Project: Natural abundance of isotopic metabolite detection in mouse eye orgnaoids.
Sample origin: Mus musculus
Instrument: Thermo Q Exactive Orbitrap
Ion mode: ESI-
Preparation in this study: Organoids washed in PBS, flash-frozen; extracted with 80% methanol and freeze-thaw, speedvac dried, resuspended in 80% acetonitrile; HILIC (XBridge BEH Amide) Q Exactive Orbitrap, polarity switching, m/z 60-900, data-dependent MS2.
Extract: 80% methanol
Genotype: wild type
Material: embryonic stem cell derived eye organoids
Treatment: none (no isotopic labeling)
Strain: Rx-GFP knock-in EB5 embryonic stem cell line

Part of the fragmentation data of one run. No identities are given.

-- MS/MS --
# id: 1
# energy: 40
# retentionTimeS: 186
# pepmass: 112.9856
m/z       相対強度
===================
68.996    100
112.986   9

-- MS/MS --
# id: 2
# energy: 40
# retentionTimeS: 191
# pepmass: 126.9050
m/z       相対強度
===================
126.905   100
127.052   1

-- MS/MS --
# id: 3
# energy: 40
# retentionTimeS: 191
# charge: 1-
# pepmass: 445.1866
m/z       相対強度
===================
59.014    100
355.169   3

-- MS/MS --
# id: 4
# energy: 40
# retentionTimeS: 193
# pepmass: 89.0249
m/z       相対強度
===================
57.662    2
63.799    2
67.537    2
71.014    3
77.869    2
78.328    2
80.129    2
89.025    100

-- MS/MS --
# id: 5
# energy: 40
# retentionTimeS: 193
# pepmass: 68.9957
m/z       相対強度
===================
53.627    1
53.823    1
56.417    2
68.996    100

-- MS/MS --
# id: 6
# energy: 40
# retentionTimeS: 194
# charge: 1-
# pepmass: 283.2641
m/z       相対強度
===================
206.951   1
283.264   100

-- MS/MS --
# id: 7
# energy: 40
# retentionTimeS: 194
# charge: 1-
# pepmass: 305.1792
m/z       相対強度
===================
63.962    37
64.970    100
71.014    24
74.991    1

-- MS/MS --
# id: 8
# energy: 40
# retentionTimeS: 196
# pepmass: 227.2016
m/z       相対強度
===================
59.014    2
66.976    1
68.996    3
112.986   7
191.055   1
227.202   100

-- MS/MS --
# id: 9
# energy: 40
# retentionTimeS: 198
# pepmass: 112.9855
m/z       相対強度
===================
68.996    100
112.986   8

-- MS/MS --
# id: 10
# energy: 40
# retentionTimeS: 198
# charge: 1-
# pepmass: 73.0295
m/z       相対強度
===================
52.166    9
56.839    9
57.993    100
58.006    30

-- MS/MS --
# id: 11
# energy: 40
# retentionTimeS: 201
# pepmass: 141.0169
m/z       相対強度
===================
59.014    100

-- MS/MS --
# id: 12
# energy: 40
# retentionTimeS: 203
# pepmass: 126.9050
m/z       相対強度
===================
93.894    1
97.979    1
102.448   1
126.905   100

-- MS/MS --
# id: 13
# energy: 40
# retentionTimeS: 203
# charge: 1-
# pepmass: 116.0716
m/z       相対強度
===================
59.270    1
84.269    1
90.295    1
116.072   100

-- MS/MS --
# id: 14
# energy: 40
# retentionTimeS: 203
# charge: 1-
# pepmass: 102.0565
m/z       相対強度
===================
60.017    35
61.020    46
74.025    36
75.036    100
76.040    86

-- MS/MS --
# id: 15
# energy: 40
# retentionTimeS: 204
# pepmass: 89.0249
m/z       相対強度
===================
51.981    2
78.019    2
79.882    2
89.025    100

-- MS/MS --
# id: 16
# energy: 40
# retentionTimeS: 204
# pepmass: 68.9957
m/z       相対強度
===================
62.304    1
68.996    100

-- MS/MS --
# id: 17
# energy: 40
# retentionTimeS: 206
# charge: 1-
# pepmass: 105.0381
m/z       相対強度
===================
58.029    6
61.020    45
76.040    100
105.038   36

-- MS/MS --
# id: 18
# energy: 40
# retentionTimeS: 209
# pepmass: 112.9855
m/z       相対強度
===================
68.996    100
112.986   8

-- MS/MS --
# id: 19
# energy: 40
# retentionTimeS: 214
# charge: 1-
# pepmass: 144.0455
m/z       相対強度
===================
70.049    34
83.051    61
87.009    46
92.103    35
101.062   100
103.098   32
118.041   83
127.051   64

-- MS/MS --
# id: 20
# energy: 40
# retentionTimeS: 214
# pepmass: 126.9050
m/z       相対強度
===================
50.935    1
66.984    1
126.905   100

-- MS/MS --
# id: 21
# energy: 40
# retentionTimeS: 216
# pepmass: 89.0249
m/z       相対強度
===================
57.353    2
66.482    3
67.412    2
71.014    4
83.789    2
85.488    3
89.025    100

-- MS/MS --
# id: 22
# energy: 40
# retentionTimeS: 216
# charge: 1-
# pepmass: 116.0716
m/z       相対強度
===================
68.098    1
111.045   1
111.324   1
116.072   100

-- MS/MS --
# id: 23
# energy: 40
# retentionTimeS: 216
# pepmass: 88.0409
m/z       相対強度
===================
64.135    1
71.453    1
82.155    1
86.519    1
88.041    100

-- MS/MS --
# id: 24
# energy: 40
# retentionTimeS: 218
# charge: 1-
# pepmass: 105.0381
m/z       相対強度
===================
58.029    7
60.013    3
61.020    45
76.040    100
105.038   44

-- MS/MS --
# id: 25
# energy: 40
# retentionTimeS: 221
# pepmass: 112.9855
m/z       相対強度
===================
68.996    100
112.986   9

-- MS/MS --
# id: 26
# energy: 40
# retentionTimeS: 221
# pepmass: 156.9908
m/z       相対強度
===================
59.014    100
78.884    1
82.104    1
121.074   1

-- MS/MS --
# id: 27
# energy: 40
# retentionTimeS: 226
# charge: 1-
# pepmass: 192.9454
m/z       相対強度
===================
64.891    52
93.920    62
148.956   100

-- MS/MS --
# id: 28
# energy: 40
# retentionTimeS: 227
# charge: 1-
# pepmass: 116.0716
m/z       相対強度
===================
50.013    1
64.393    1
67.651    1
91.982    1
116.072   100

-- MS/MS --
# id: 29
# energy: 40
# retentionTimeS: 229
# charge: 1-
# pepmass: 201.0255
m/z       相対強度
===================
59.014    100
157.036   9
201.026   5

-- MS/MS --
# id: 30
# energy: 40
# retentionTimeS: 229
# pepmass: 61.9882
m/z       相対強度
===================
61.988    100

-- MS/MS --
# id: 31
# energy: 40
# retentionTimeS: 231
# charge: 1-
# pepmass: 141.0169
m/z       相対強度
===================
59.014    100
75.981    1
112.849   2
113.976   1

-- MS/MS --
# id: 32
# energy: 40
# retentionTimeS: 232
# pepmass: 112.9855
m/z       相対強度
===================
68.996    100
88.128    1
112.986   7

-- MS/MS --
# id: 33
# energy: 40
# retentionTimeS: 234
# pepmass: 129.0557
m/z       相対強度
===================
80.883    9
129.056   100

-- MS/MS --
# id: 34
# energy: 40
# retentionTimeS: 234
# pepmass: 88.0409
m/z       相対強度
===================
53.044    3
53.606    2
55.755    3
59.681    4
62.355    3
63.151    4
83.294    3
85.659    3
85.803    3
88.041    100

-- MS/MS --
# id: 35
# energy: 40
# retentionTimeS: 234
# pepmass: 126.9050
m/z       相対強度
===================
65.925    1
74.032    1
83.061    1
109.040   1
126.905   100

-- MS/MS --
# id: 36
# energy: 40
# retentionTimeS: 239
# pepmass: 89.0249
m/z       相対強度
===================
52.064    2
58.791    2
89.025    100

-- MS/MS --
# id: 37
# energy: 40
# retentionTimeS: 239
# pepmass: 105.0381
m/z       相対強度
===================
58.029    4
60.013    3
61.020    47
76.040    100
84.957    1
96.948    1
97.895    1
105.038   44

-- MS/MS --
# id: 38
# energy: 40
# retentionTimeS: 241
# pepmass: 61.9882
m/z       相対強度
===================
61.988    100

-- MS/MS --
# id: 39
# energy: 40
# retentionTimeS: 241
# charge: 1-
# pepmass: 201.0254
m/z       相対強度
===================
59.014    100
157.036   10
201.025   4

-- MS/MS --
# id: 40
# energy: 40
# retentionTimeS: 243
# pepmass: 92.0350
m/z       相対強度
===================
54.783    2
61.020    4
71.129    2
74.952    2
75.162    2
88.209    2
92.035    100

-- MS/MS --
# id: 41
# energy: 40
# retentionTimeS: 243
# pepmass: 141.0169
m/z       相対強度
===================
59.014    100

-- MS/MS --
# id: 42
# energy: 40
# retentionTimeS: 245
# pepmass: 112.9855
m/z       相対強度
===================
68.996    100
112.986   7

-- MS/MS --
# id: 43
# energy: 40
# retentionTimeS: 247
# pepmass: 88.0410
m/z       相対強度
===================
52.828    2
69.255    2
88.041    100

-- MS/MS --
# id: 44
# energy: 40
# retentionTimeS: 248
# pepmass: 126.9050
m/z       相対強度
===================
59.014    1
74.025    1
83.061    2
109.040   2
126.905   100

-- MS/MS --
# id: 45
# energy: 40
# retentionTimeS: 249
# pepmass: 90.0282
m/z       相対強度
===================
53.911    2
71.059    1
79.042    2
88.013    2
90.028    100

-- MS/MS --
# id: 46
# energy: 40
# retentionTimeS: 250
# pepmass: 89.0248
m/z       相対強度
===================
51.722    2
64.810    2
67.252    2
74.773    2
76.155    2
89.025    100

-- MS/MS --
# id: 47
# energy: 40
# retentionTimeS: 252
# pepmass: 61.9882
m/z       相対強度
===================
61.988    100

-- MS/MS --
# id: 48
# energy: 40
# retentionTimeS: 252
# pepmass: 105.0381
m/z       相対強度
===================
58.029    6
60.013    2
61.020    45
74.024    1
76.040    100
105.038   44

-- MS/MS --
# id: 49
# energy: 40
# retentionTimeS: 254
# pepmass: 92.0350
m/z       相対強度
===================
61.020    3
72.015    2
74.024    2
92.035    100

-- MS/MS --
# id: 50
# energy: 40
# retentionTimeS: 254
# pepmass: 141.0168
m/z       相対強度
===================
59.014    100

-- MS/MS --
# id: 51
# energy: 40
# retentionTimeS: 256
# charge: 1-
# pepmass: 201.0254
m/z       相対強度
===================
59.014    100
157.036   11
201.025   4

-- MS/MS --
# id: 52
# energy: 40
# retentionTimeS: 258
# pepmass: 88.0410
m/z       相対強度
===================
50.605    1
56.949    1
88.041    100

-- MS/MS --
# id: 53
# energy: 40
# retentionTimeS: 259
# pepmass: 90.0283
m/z       相対強度
===================
54.976    2
62.995    1
72.017    2
88.013    2
90.028    100

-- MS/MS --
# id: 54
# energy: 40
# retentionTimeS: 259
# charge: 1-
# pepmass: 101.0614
m/z       相対強度
===================
59.014    1
71.070    1
101.061   100

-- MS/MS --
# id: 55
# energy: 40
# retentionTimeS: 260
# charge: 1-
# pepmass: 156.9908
m/z       相対強度
===================
59.014    100
80.965    1

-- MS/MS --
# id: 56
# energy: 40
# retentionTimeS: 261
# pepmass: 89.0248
m/z       相対強度
===================
51.358    7
52.152    6
55.950    6
70.078    5
85.718    5
89.025    100

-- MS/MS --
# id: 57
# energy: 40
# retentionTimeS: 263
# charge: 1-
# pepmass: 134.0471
m/z       相対強度
===================
80.965    2
92.026    2
107.037   8
109.903   1
134.047   100

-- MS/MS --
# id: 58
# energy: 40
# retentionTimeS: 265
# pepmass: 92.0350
m/z       相対強度
===================
61.020    4
74.024    3
90.019    2
92.035    100

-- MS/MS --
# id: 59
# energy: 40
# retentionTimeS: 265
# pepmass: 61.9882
m/z       相対強度
===================
61.988    100

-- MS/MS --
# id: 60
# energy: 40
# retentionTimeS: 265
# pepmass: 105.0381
m/z       相対強度
===================
58.029    5
60.013    3
61.020    43
76.040    100
79.077    2
105.038   42
